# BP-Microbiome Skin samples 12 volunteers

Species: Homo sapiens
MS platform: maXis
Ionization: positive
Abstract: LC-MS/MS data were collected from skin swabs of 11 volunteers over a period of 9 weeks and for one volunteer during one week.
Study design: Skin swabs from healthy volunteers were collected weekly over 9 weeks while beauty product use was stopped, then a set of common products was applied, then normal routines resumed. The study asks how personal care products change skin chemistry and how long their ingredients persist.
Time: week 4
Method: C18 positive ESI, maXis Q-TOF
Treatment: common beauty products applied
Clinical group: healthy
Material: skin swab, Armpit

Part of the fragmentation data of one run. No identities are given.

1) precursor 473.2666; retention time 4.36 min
-----
ion at 95.084, 0.171
ion at 99.079, 0.178
ion at 116.017, 0.173
ion at 121.101, 0.173
ion at 161.133, 0.235
ion at 162.019, 0.349
ion at 163.113, 0.413
ion at 164.116, 0.219
ion at 167.145, 0.219
ion at 177.117, 0.181
ion at 179.048, 0.390
ion at 179.141, 0.171
ion at 241.195, 0.444
ion at 277.216, 0.368
ion at 295.221, 0.359
ion at 429.154, 0.173
ion at 470.291, 0.185
ion at 473.264, 1.000
-----

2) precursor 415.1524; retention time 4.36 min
-----
ion at 109.098, 0.591
ion at 137.129, 0.688
ion at 142.940, 1.000
ion at 148.123, 0.839
ion at 163.150, 0.721
ion at 189.116, 0.581
ion at 207.102, 0.581
ion at 217.156, 0.818
ion at 221.079, 0.645
ion at 256.218, 0.635
ion at 296.223, 0.602
ion at 301.142, 0.721
ion at 330.231, 0.624
ion at 343.209, 0.570
ion at 373.132, 0.828
ion at 373.187, 0.645
ion at 389.722, 0.613
ion at 413.268, 0.613
-----

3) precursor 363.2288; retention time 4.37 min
-----
ion at 101.039, 0.469
ion at 112.990, 0.547
ion at 115.094, 0.508
ion at 116.019, 0.461
ion at 121.099, 0.469
ion at 144.012, 0.375
ion at 162.023, 1.000
ion at 164.924, 0.352
ion at 249.227, 0.344
ion at 261.182, 0.484
ion at 283.220, 0.398
ion at 311.222, 0.359
ion at 311.334, 0.406
ion at 326.179, 0.391
ion at 331.207, 0.477
ion at 346.205, 0.641
ion at 361.200, 0.422
ion at 363.229, 0.375
-----

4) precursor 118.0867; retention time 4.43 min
-----
ion at 78.877, 0.107
ion at 118.087, 1.000
-----

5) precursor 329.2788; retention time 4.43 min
-----
ion at 85.067, 0.070
ion at 111.088, 0.071
ion at 169.157, 0.082
ion at 184.132, 0.087
ion at 191.829, 0.054
ion at 212.051, 0.064
ion at 226.217, 1.000
ion at 227.218, 0.091
ion at 228.217, 0.066
ion at 230.137, 0.069
ion at 233.132, 0.080
ion at 235.173, 0.070
ion at 247.078, 0.056
ion at 247.998, 0.085
ion at 254.054, 0.060
ion at 285.184, 0.063
ion at 292.141, 0.070
ion at 329.281, 0.145
-----

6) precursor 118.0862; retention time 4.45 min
-----
ion at 99.520, 0.011
ion at 118.087, 1.000
-----

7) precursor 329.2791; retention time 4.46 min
-----
ion at 85.043, 0.139
ion at 125.066, 0.242
ion at 138.092, 0.127
ion at 139.110, 0.224
ion at 149.058, 0.181
ion at 155.150, 0.196
ion at 157.045, 0.151
ion at 169.068, 0.109
ion at 169.150, 0.175
ion at 184.076, 0.211
ion at 226.217, 1.000
ion at 226.258, 0.136
ion at 227.072, 0.193
ion at 227.215, 0.420
ion at 260.925, 0.106
ion at 286.125, 0.088
ion at 327.218, 0.091
ion at 329.280, 0.187
-----

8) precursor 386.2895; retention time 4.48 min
-----
ion at 91.054, 0.208
ion at 100.082, 0.176
ion at 127.115, 0.173
ion at 130.080, 0.164
ion at 151.114, 0.176
ion at 157.125, 0.164
ion at 158.153, 0.173
ion at 189.163, 0.161
ion at 206.162, 0.170
ion at 231.173, 0.288
ion at 249.189, 0.291
ion at 267.200, 0.205
ion at 277.031, 0.187
ion at 284.265, 0.161
ion at 294.681, 0.187
ion at 312.799, 0.193
ion at 344.218, 0.161
ion at 386.288, 1.000
-----

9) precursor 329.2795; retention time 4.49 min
-----
ion at 124.088, 0.543
ion at 133.062, 0.555
ion at 149.070, 0.642
ion at 159.077, 0.629
ion at 169.158, 0.691
ion at 185.148, 0.765
ion at 189.050, 0.605
ion at 207.139, 0.555
ion at 211.132, 0.679
ion at 226.217, 1.000
ion at 227.221, 0.691
ion at 233.102, 0.519
ion at 269.175, 0.889
ion at 289.034, 0.593
ion at 293.189, 0.555
ion at 295.197, 0.629
ion at 305.164, 0.753
ion at 311.043, 0.741
-----

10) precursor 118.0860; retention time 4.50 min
-----
ion at 101.057, 0.132
ion at 118.087, 1.000
-----

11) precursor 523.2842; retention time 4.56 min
-----
ion at 148.003, 0.540
ion at 166.085, 0.437
ion at 168.028, 0.316
ion at 255.085, 0.316
ion at 260.110, 0.374
ion at 261.047, 0.322
ion at 262.176, 0.316
ion at 328.009, 0.328
ion at 379.257, 0.604
ion at 397.272, 0.666
ion at 419.278, 0.333
ion at 486.267, 1.000
ion at 503.296, 0.448
ion at 504.276, 0.471
ion at 509.984, 0.356
ion at 521.263, 0.489
ion at 521.355, 0.333
ion at 523.286, 0.649
-----

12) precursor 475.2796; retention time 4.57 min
-----
ion at 89.060, 0.225
ion at 99.080, 0.215
ion at 110.072, 0.269
ion at 145.062, 0.222
ion at 167.142, 0.211
ion at 179.048, 0.345
ion at 179.072, 0.240
ion at 215.181, 0.200
ion at 231.209, 0.200
ion at 256.118, 0.204
ion at 279.234, 0.189
ion at 280.238, 0.233
ion at 295.228, 0.211
ion at 435.220, 0.200
ion at 438.249, 0.222
ion at 473.265, 0.324
ion at 473.303, 0.451
ion at 475.278, 1.000
-----

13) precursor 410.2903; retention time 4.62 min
-----
ion at 85.026, 0.168
ion at 99.082, 0.113
ion at 101.059, 0.079
ion at 107.089, 0.073
ion at 127.109, 0.073
ion at 137.056, 0.068
ion at 144.102, 0.072
ion at 161.100, 0.075
ion at 175.089, 0.075
ion at 181.038, 0.068
ion at 205.198, 0.079
ion at 291.126, 0.073
ion at 293.250, 0.070
ion at 351.219, 0.102
ion at 408.259, 0.085
ion at 408.288, 0.097
ion at 408.678, 0.066
ion at 410.289, 1.000
-----

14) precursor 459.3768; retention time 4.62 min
-----
ion at 85.027, 0.223
ion at 121.106, 0.216
ion at 137.094, 0.188
ion at 146.103, 0.181
ion at 179.046, 0.220
ion at 217.156, 0.195
ion at 239.126, 0.170
ion at 273.043, 0.174
ion at 284.168, 0.202
ion at 299.234, 0.177
ion at 338.308, 0.411
ion at 339.324, 0.223
ion at 356.313, 1.000
ion at 357.256, 0.184
ion at 357.317, 0.376
ion at 362.240, 0.181
ion at 403.307, 0.216
ion at 442.241, 0.238
-----

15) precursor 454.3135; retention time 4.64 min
-----
ion at 80.950, 0.208
ion at 82.025, 0.180
ion at 135.120, 0.197
ion at 137.126, 0.183
ion at 159.112, 0.194
ion at 177.128, 0.173
ion at 196.900, 0.170
ion at 233.190, 0.180
ion at 235.161, 0.214
ion at 251.204, 0.177
ion at 263.110, 0.190
ion at 290.164, 0.159
ion at 317.018, 0.201
ion at 373.114, 0.204
ion at 413.263, 0.190
ion at 437.159, 0.183
ion at 452.275, 0.170
ion at 454.316, 1.000
-----

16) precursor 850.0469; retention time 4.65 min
-----
ion at 149.131, 0.161
ion at 164.922, 0.155
ion at 218.976, 0.167
ion at 275.978, 0.155
ion at 348.915, 0.179
ion at 411.943, 0.229
ion at 415.254, 0.170
ion at 421.296, 0.170
ion at 435.208, 0.150
ion at 471.957, 0.152
ion at 543.984, 0.197
ion at 563.970, 0.164
ion at 612.199, 0.170
ion at 635.339, 0.191
ion at 735.955, 0.150
ion at 808.000, 1.000
ion at 808.115, 0.155
ion at 850.052, 0.531
-----

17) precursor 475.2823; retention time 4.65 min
-----
ion at 85.017, 0.292
ion at 116.021, 0.232
ion at 144.020, 0.279
ion at 147.118, 0.451
ion at 162.018, 0.279
ion at 225.105, 0.292
ion at 261.221, 0.373
ion at 262.952, 0.253
ion at 279.231, 0.253
ion at 280.281, 0.236
ion at 295.231, 0.249
ion at 296.240, 0.249
ion at 297.243, 0.240
ion at 451.848, 0.227
ion at 455.265, 0.253
ion at 457.256, 0.266
ion at 473.340, 0.240
ion at 475.284, 1.000
-----

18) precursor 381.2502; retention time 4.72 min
-----
ion at 94.070, 0.171
ion at 142.027, 0.108
ion at 184.073, 0.111
ion at 219.168, 0.104
ion at 223.132, 0.155
ion at 240.230, 0.133
ion at 243.176, 0.095
ion at 278.195, 0.152
ion at 321.155, 0.111
ion at 323.245, 0.168
ion at 324.258, 0.114
ion at 335.220, 0.117
ion at 347.335, 0.082
ion at 348.224, 0.146
ion at 364.764, 0.070
ion at 371.186, 0.098
ion at 379.225, 0.209
ion at 381.249, 1.000
-----

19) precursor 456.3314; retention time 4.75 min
-----
ion at 94.020, 0.052
ion at 97.002, 0.057
ion at 99.081, 0.102
ion at 109.100, 0.053
ion at 110.099, 0.064
ion at 144.098, 0.057
ion at 145.052, 0.077
ion at 153.129, 0.047
ion at 161.135, 0.066
ion at 164.116, 0.072
ion at 200.152, 0.052
ion at 204.132, 0.049
ion at 240.230, 0.048
ion at 259.200, 0.051
ion at 271.996, 0.060
ion at 349.227, 0.053
ion at 453.951, 0.071
ion at 456.332, 1.000
-----

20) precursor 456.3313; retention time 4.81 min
-----
ion at 85.026, 0.078
ion at 89.058, 0.064
ion at 97.059, 0.079
ion at 127.111, 0.067
ion at 128.110, 0.085
ion at 145.098, 0.079
ion at 152.005, 0.086
ion at 211.005, 0.071
ion at 217.200, 0.139
ion at 253.211, 0.085
ion at 264.156, 0.072
ion at 268.187, 0.065
ion at 333.091, 0.072
ion at 333.203, 0.081
ion at 414.279, 0.083
ion at 423.232, 0.075
ion at 454.048, 0.064
ion at 456.332, 1.000
-----

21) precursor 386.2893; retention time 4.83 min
-----
ion at 85.030, 0.160
ion at 97.102, 0.079
ion at 109.100, 0.151
ion at 123.079, 0.091
ion at 133.087, 0.075
ion at 144.101, 0.115
ion at 145.043, 0.106
ion at 165.047, 0.079
ion at 165.167, 0.079
ion at 189.162, 0.091
ion at 197.051, 0.072
ion at 208.182, 0.072
ion at 257.089, 0.087
ion at 281.820, 0.094
ion at 326.988, 0.070
ion at 334.202, 0.072
ion at 367.103, 0.087
ion at 386.291, 1.000
-----

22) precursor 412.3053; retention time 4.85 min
-----
ion at 93.074, 0.048
ion at 99.080, 0.186
ion at 133.099, 0.055
ion at 135.122, 0.070
ion at 137.091, 0.048
ion at 141.088, 0.047
ion at 144.101, 0.063
ion at 153.126, 0.102
ion at 167.141, 0.050
ion at 233.188, 0.047
ion at 250.795, 0.050
ion at 251.196, 0.114
ion at 312.296, 0.044
ion at 319.141, 0.044
ion at 328.870, 0.045
ion at 354.243, 0.048
ion at 410.286, 0.066
ion at 412.304, 1.000
-----

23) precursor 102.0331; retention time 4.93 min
-----
ion at 78.999, 0.323
ion at 79.019, 0.409
ion at 80.032, 0.496
ion at 85.059, 0.331
ion at 88.023, 1.000
ion at 97.029, 0.614
-----

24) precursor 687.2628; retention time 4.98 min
-----
ion at 124.088, 0.235
ion at 133.090, 0.222
ion at 168.118, 0.270
ion at 177.109, 0.174
ion at 221.132, 0.191
ion at 237.101, 0.198
ion at 276.159, 0.201
ion at 289.090, 0.174
ion at 289.163, 0.174
ion at 312.795, 0.188
ion at 339.254, 0.184
ion at 379.892, 0.232
ion at 394.797, 0.181
ion at 414.295, 0.177
ion at 441.267, 0.188
ion at 503.193, 0.177
ion at 642.192, 0.181
ion at 687.254, 1.000
-----

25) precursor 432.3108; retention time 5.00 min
-----
ion at 118.084, 0.549
ion at 157.100, 0.487
ion at 163.112, 0.637
ion at 164.935, 0.469
ion at 184.073, 0.460
ion at 209.101, 0.602
ion at 215.119, 0.504
ion at 215.178, 0.549
ion at 224.128, 0.558
ion at 227.147, 0.549
ion at 280.844, 0.478
ion at 287.987, 0.566
ion at 290.117, 0.460
ion at 321.265, 0.726
ion at 330.000, 0.513
ion at 378.258, 0.540
ion at 414.298, 1.000
ion at 415.303, 0.770
-----

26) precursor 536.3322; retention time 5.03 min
-----
ion at 123.043, 0.333
ion at 133.087, 0.287
ion at 140.075, 0.282
ion at 145.100, 0.236
ion at 147.058, 0.323
ion at 147.116, 0.328
ion at 163.015, 0.302
ion at 184.073, 0.938
ion at 312.128, 0.236
ion at 325.125, 0.302
ion at 339.184, 0.267
ion at 359.242, 0.246
ion at 387.211, 0.236
ion at 441.254, 0.256
ion at 445.201, 0.261
ion at 487.996, 0.318
ion at 534.316, 1.000
ion at 536.326, 0.728
-----

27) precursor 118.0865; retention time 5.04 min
-----
ion at 102.053, 0.082
ion at 118.086, 1.000
-----

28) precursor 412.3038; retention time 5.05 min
-----
ion at 115.109, 0.175
ion at 144.098, 0.189
ion at 162.110, 0.234
ion at 207.145, 0.217
ion at 214.091, 0.175
ion at 224.178, 0.171
ion at 227.093, 0.213
ion at 233.968, 0.157
ion at 241.140, 0.164
ion at 249.183, 0.171
ion at 251.904, 0.182
ion at 257.175, 0.154
ion at 312.121, 0.154
ion at 365.072, 0.164
ion at 366.315, 0.178
ion at 410.174, 0.147
ion at 410.296, 0.371
ion at 412.303, 1.000
-----

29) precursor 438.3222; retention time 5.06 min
-----
ion at 85.027, 0.067
ion at 97.066, 0.069
ion at 99.082, 0.084
ion at 145.110, 0.077
ion at 163.107, 0.066
ion at 163.150, 0.065
ion at 164.114, 0.087
ion at 181.156, 0.081
ion at 259.210, 0.073
ion at 283.097, 0.065
ion at 311.135, 0.076
ion at 320.286, 0.075
ion at 326.144, 0.067
ion at 337.119, 0.068
ion at 379.242, 0.109
ion at 436.265, 0.075
ion at 436.299, 0.066
ion at 438.321, 1.000
-----

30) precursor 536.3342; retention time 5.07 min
-----
ion at 144.108, 0.273
ion at 157.070, 0.205
ion at 166.070, 0.189
ion at 178.060, 0.229
ion at 184.077, 0.213
ion at 189.053, 0.297
ion at 231.155, 0.301
ion at 273.342, 0.181
ion at 278.948, 0.225
ion at 309.122, 0.177
ion at 311.127, 0.201
ion at 374.210, 0.193
ion at 394.177, 0.197
ion at 407.261, 0.181
ion at 439.044, 0.197
ion at 446.099, 0.189
ion at 517.319, 0.189
ion at 536.333, 1.000
-----

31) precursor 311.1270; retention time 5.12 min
-----
ion at 102.065, 0.379
ion at 139.044, 0.210
ion at 142.935, 0.405
ion at 143.069, 0.261
ion at 160.946, 0.174
ion at 181.156, 0.169
ion at 182.115, 0.390
ion at 201.132, 0.185
ion at 219.097, 0.349
ion at 228.966, 0.226
ion at 251.079, 0.277
ion at 251.101, 0.164
ion at 253.184, 0.133
ion at 275.206, 0.092
ion at 292.203, 0.210
ion at 294.225, 0.313
ion at 295.187, 0.215
ion at 311.126, 1.000
-----

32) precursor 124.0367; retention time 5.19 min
-----
ion at 87.981, 0.512
ion at 124.037, 1.000
-----

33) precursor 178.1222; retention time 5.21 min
-----
ion at 114.985, 0.366
ion at 136.011, 0.286
ion at 145.064, 0.273
ion at 159.969, 0.304
ion at 178.120, 1.000
-----

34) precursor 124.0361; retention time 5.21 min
-----
ion at 84.962, 0.968
ion at 113.966, 0.806
ion at 124.038, 1.000
-----

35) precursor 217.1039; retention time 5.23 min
-----
ion at 169.992, 0.198
ion at 181.325, 0.395
ion at 185.562, 0.256
ion at 188.138, 0.349
ion at 217.105, 1.000
-----

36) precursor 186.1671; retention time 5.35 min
-----
ion at 86.106, 0.109
ion at 100.076, 0.142
ion at 110.981, 0.212
ion at 111.078, 0.153
ion at 114.090, 0.262
ion at 128.107, 0.550
ion at 129.107, 0.114
ion at 140.107, 0.142
ion at 142.122, 0.236
ion at 143.081, 0.118
ion at 145.932, 0.116
ion at 146.160, 0.133
ion at 156.137, 0.122
ion at 168.136, 0.109
ion at 181.175, 0.111
ion at 182.153, 0.107
ion at 184.168, 0.135
ion at 186.167, 1.000
-----

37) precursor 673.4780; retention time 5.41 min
-----
ion at 126.052, 0.059
ion at 181.049, 0.064
ion at 249.145, 0.066
ion at 291.249, 0.061
ion at 331.151, 0.122
ion at 335.295, 0.076
ion at 385.160, 0.061
ion at 391.305, 0.081
ion at 393.246, 0.061
ion at 393.307, 1.000
ion at 393.354, 0.070
ion at 394.309, 0.194
ion at 409.257, 0.083
ion at 453.252, 0.070
ion at 487.232, 0.082
ion at 533.306, 0.074
ion at 555.245, 0.060
ion at 633.396, 0.076
-----

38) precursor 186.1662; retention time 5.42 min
-----
ion at 97.993, 0.101
ion at 114.090, 0.202
ion at 114.955, 0.084
ion at 115.964, 0.091
ion at 122.093, 0.103
ion at 123.115, 0.111
ion at 128.110, 0.096
ion at 136.125, 0.106
ion at 140.108, 0.086
ion at 141.959, 0.098
ion at 142.125, 0.200
ion at 149.129, 0.081
ion at 154.132, 0.096
ion at 156.142, 0.093
ion at 157.150, 0.119
ion at 162.012, 0.108
ion at 169.125, 0.079
ion at 186.168, 1.000
-----

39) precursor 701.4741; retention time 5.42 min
-----
ion at 140.073, 0.122
ion at 178.122, 0.138
ion at 268.262, 0.339
ion at 269.267, 0.129
ion at 276.225, 0.118
ion at 290.249, 0.118
ion at 312.149, 0.143
ion at 314.834, 0.147
ion at 335.300, 0.122
ion at 346.139, 0.147
ion at 371.326, 0.136
ion at 372.330, 0.290
ion at 393.309, 1.000
ion at 394.311, 0.399
ion at 396.319, 0.127
ion at 533.352, 0.151
ion at 576.758, 0.122
ion at 608.422, 0.151
-----

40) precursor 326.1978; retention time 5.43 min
-----
ion at 96.090, 0.659
ion at 109.104, 0.671
ion at 115.073, 0.612
ion at 135.079, 0.482
ion at 142.935, 0.541
ion at 144.036, 0.565
ion at 169.202, 1.000
ion at 186.167, 0.929
ion at 197.073, 0.612
ion at 202.185, 0.589
ion at 207.105, 0.741
ion at 231.239, 0.541
ion at 267.117, 0.788
ion at 268.259, 0.494
ion at 268.285, 0.765
ion at 285.278, 0.565
ion at 287.064, 0.635
ion at 304.140, 0.553
-----

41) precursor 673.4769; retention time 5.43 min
-----
ion at 90.065, 0.136
ion at 117.088, 0.189
ion at 175.131, 0.277
ion at 213.106, 0.140
ion at 233.173, 0.112
ion at 243.157, 0.134
ion at 290.246, 0.253
ion at 305.185, 0.106
ion at 331.149, 0.128
ion at 335.303, 0.175
ion at 336.302, 0.122
ion at 337.199, 0.106
ion at 370.293, 0.289
ion at 393.309, 1.000
ion at 394.311, 0.183
ion at 516.234, 0.104
ion at 658.461, 0.114
ion at 671.428, 0.118
-----

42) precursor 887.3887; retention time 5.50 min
-----
ion at 155.108, 0.306
ion at 155.986, 0.295
ion at 217.109, 0.249
ion at 300.835, 0.270
ion at 311.125, 0.560
ion at 325.148, 0.389
ion at 326.143, 0.316
ion at 338.113, 0.347
ion at 359.020, 0.326
ion at 576.343, 0.238
ion at 586.355, 0.254
ion at 605.310, 0.471
ion at 819.229, 0.233
ion at 843.490, 0.238
ion at 843.991, 0.244
ion at 844.969, 0.238
ion at 868.481, 0.311
ion at 887.379, 1.000
-----

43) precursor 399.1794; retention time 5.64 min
-----
ion at 89.064, 0.227
ion at 109.100, 0.194
ion at 113.066, 0.236
ion at 118.082, 0.221
ion at 133.085, 0.167
ion at 142.934, 0.188
ion at 151.100, 0.167
ion at 180.151, 0.182
ion at 236.988, 0.209
ion at 245.139, 0.167
ion at 254.248, 0.164
ion at 296.291, 0.164
ion at 315.201, 0.170
ion at 317.276, 0.179
ion at 319.276, 0.161
ion at 352.937, 0.164
ion at 397.314, 0.260
ion at 399.175, 1.000
-----

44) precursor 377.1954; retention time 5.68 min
-----
ion at 163.117, 0.186
ion at 169.161, 0.158
ion at 172.095, 0.269
ion at 224.044, 0.209
ion at 255.234, 0.190
ion at 256.245, 0.217
ion at 297.239, 1.000
ion at 298.241, 0.522
ion at 299.203, 0.166
ion at 299.231, 0.170
ion at 313.210, 0.186
ion at 321.069, 0.217
ion at 335.173, 0.241
ion at 335.217, 0.198
ion at 339.151, 0.296
ion at 359.193, 0.198
ion at 375.337, 0.249
ion at 377.198, 0.324
-----

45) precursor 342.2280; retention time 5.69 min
-----
ion at 107.073, 0.319
ion at 109.044, 0.234
ion at 113.128, 0.270
ion at 128.153, 0.230
ion at 163.076, 0.169
ion at 183.209, 0.258
ion at 187.041, 0.173
ion at 235.210, 0.210
ion at 240.230, 1.000
ion at 241.233, 0.379
ion at 246.257, 0.266
ion at 255.854, 0.198
ion at 257.143, 0.331
ion at 258.957, 0.222
ion at 262.275, 0.387
ion at 263.281, 0.238
ion at 267.188, 0.242
ion at 340.135, 0.202
-----

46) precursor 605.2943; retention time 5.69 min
-----
ion at 89.064, 0.305
ion at 283.224, 0.233
ion at 331.178, 0.233
ion at 338.259, 0.281
ion at 367.236, 0.276
ion at 372.274, 0.233
ion at 393.266, 0.248
ion at 401.249, 0.252
ion at 415.145, 0.267
ion at 415.311, 0.252
ion at 416.759, 0.229
ion at 461.282, 0.224
ion at 485.203, 0.281
ion at 485.350, 0.252
ion at 535.328, 0.300
ion at 547.199, 0.233
ion at 585.342, 0.271
ion at 605.295, 1.000
-----

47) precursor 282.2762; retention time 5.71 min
-----
ion at 89.056, 0.415
ion at 107.083, 0.539
ion at 131.084, 0.292
ion at 133.101, 0.277
ion at 141.129, 0.354
ion at 158.101, 0.338
ion at 186.148, 0.354
ion at 219.047, 0.392
ion at 236.092, 0.369
ion at 263.162, 0.400
ion at 266.280, 0.261
ion at 282.276, 1.000
-----

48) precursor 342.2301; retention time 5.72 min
-----
ion at 86.104, 0.199
ion at 95.087, 0.176
ion at 105.032, 0.088
ion at 107.067, 0.365
ion at 113.129, 0.283
ion at 127.152, 0.225
ion at 167.096, 0.208
ion at 187.030, 0.212
ion at 199.166, 0.166
ion at 240.234, 1.000
ion at 240.268, 0.121
ion at 241.232, 0.309
ion at 245.245, 0.329
ion at 246.248, 0.283
ion at 262.284, 0.267
ion at 279.124, 0.140
ion at 290.737, 0.192
ion at 340.243, 0.127
-----

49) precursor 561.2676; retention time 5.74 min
-----
ion at 86.095, 0.258
ion at 148.121, 0.239
ion at 177.115, 0.216
ion at 218.165, 0.227
ion at 245.142, 0.242
ion at 267.221, 0.205
ion at 277.118, 0.231
ion at 283.224, 0.254
ion at 298.248, 0.303
ion at 319.284, 0.284
ion at 327.196, 0.250
ion at 371.212, 0.216
ion at 440.190, 0.224
ion at 441.096, 0.216
ion at 481.377, 0.261
ion at 491.137, 0.208
ion at 532.507, 0.227
ion at 561.265, 1.000
-----

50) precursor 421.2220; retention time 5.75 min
-----
ion at 85.103, 0.094
ion at 90.906, 0.083
ion at 161.135, 0.099
ion at 162.916, 0.070
ion at 181.065, 0.075
ion at 207.901, 0.069
ion at 227.131, 0.065
ion at 252.169, 0.072
ion at 273.076, 0.133
ion at 320.290, 0.065
ion at 339.256, 0.076
ion at 341.266, 1.000
ion at 342.270, 0.233
ion at 342.303, 0.093
ion at 377.300, 0.071
ion at 381.147, 0.066
ion at 399.186, 0.084
ion at 421.218, 0.225
-----

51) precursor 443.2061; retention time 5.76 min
-----
ion at 126.988, 0.201
ion at 173.072, 0.250
ion at 195.122, 0.408
ion at 199.130, 0.246
ion at 221.229, 0.183
ion at 233.196, 0.208
ion at 267.231, 0.211
ion at 275.187, 0.190
ion at 315.251, 0.190
ion at 361.253, 0.183
ion at 362.705, 0.246
ion at 363.311, 0.916
ion at 364.317, 0.285
ion at 381.160, 0.718
ion at 399.172, 0.750
ion at 422.179, 0.218
ion at 439.198, 0.215
ion at 443.203, 1.000
-----

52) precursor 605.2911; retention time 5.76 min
-----
ion at 105.067, 0.134
ion at 177.115, 0.116
ion at 184.070, 0.118
ion at 195.055, 0.118
ion at 257.147, 0.123
ion at 258.960, 0.121
ion at 327.198, 0.205
ion at 355.154, 0.128
ion at 362.145, 0.118
ion at 369.161, 0.137
ion at 372.232, 0.144
ion at 381.167, 0.125
ion at 391.187, 0.123
ion at 439.252, 0.141
ion at 441.275, 0.150
ion at 485.374, 0.123
ion at 562.256, 0.139
ion at 605.292, 1.000
-----

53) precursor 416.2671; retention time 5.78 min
-----
ion at 99.119, 0.130
ion at 113.145, 0.123
ion at 127.152, 0.149
ion at 133.088, 0.123
ion at 151.097, 0.531
ion at 151.126, 0.166
ion at 169.189, 0.104
ion at 227.986, 0.125
ion at 277.741, 0.121
ion at 311.313, 0.132
ion at 319.282, 1.000
ion at 320.286, 0.218
ion at 325.282, 0.106
ion at 336.312, 0.322
ion at 337.309, 0.110
ion at 357.154, 0.140
ion at 382.313, 0.125
ion at 414.267, 0.106
-----

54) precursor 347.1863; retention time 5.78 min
-----
ion at 107.050, 0.204
ion at 188.032, 0.190
ion at 190.905, 0.236
ion at 202.049, 0.208
ion at 205.874, 0.222
ion at 209.193, 0.141
ion at 219.144, 0.162
ion at 230.137, 0.134
ion at 240.240, 0.204
ion at 243.163, 0.222
ion at 245.251, 0.148
ion at 267.229, 1.000
ion at 267.266, 0.334
ion at 268.230, 0.377
ion at 269.184, 0.194
ion at 285.090, 0.211
ion at 294.112, 0.239
ion at 345.278, 0.158
-----

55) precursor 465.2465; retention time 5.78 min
-----
ion at 95.085, 0.061
ion at 105.073, 0.042
ion at 140.069, 0.078
ion at 215.029, 0.052
ion at 253.181, 0.047
ion at 267.162, 0.046
ion at 275.199, 0.044
ion at 301.215, 0.052
ion at 304.820, 0.048
ion at 307.258, 0.042
ion at 324.372, 0.060
ion at 381.155, 0.044
ion at 383.277, 0.205
ion at 385.292, 1.000
ion at 386.296, 0.172
ion at 387.301, 0.068
ion at 391.274, 0.048
ion at 463.321, 0.047
-----

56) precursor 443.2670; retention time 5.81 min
-----
ion at 89.068, 0.191
ion at 100.120, 0.123
ion at 125.093, 0.136
ion at 133.084, 0.272
ion at 135.079, 0.143
ion at 177.112, 0.136
ion at 193.128, 0.126
ion at 195.122, 0.264
ion at 209.149, 0.132
ion at 363.140, 0.132
ion at 363.256, 0.128
ion at 363.311, 1.000
ion at 363.368, 0.128
ion at 364.316, 0.253
ion at 365.316, 0.170
ion at 381.164, 0.168
ion at 399.172, 0.170
ion at 441.207, 0.223
-----

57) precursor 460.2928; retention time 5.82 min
-----
ion at 89.059, 0.076
ion at 93.089, 0.076
ion at 111.115, 0.075
ion at 133.087, 0.144
ion at 151.099, 0.095
ion at 178.966, 0.080
ion at 195.123, 0.202
ion at 296.291, 0.082
ion at 297.147, 0.085
ion at 307.694, 0.087
ion at 363.308, 1.000
ion at 364.310, 0.230
ion at 380.332, 0.123
ion at 381.158, 0.074
ion at 383.277, 0.081
ion at 383.328, 0.080
ion at 385.850, 0.075
ion at 420.152, 0.082
-----

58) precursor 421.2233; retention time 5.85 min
-----
ion at 161.135, 0.092
ion at 173.161, 0.088
ion at 177.125, 0.078
ion at 201.143, 0.091
ion at 220.069, 0.077
ion at 252.978, 0.072
ion at 258.011, 0.077
ion at 280.234, 0.110
ion at 288.838, 0.092
ion at 320.294, 0.188
ion at 320.350, 0.091
ion at 321.296, 0.160
ion at 341.267, 1.000
ion at 342.266, 0.447
ion at 363.251, 0.074
ion at 385.714, 0.097
ion at 399.205, 0.072
ion at 421.220, 0.177
-----

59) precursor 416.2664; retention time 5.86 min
-----
ion at 89.058, 0.231
ion at 103.047, 0.075
ion at 107.050, 0.082
ion at 118.090, 0.082
ion at 135.044, 0.073
ion at 151.095, 0.202
ion at 245.223, 0.085
ion at 279.240, 0.087
ion at 289.260, 0.076
ion at 298.238, 0.086
ion at 312.244, 0.086
ion at 319.283, 1.000
ion at 320.289, 0.093
ion at 336.312, 0.255
ion at 355.152, 0.085
ion at 356.161, 0.089
ion at 369.227, 0.092
ion at 414.315, 0.077
-----

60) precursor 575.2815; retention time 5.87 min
-----
ion at 91.048, 0.066
ion at 112.117, 0.056
ion at 133.084, 0.051
ion at 134.089, 0.070
ion at 217.107, 0.047
ion at 265.113, 0.049
ion at 273.178, 0.048
ion at 287.186, 0.048
ion at 361.053, 0.054
ion at 363.314, 0.073
ion at 456.335, 0.049
ion at 457.226, 0.050
ion at 472.311, 0.048
ion at 495.395, 0.073
ion at 498.406, 0.052
ion at 554.838, 0.048
ion at 573.268, 0.085
ion at 575.282, 1.000
-----
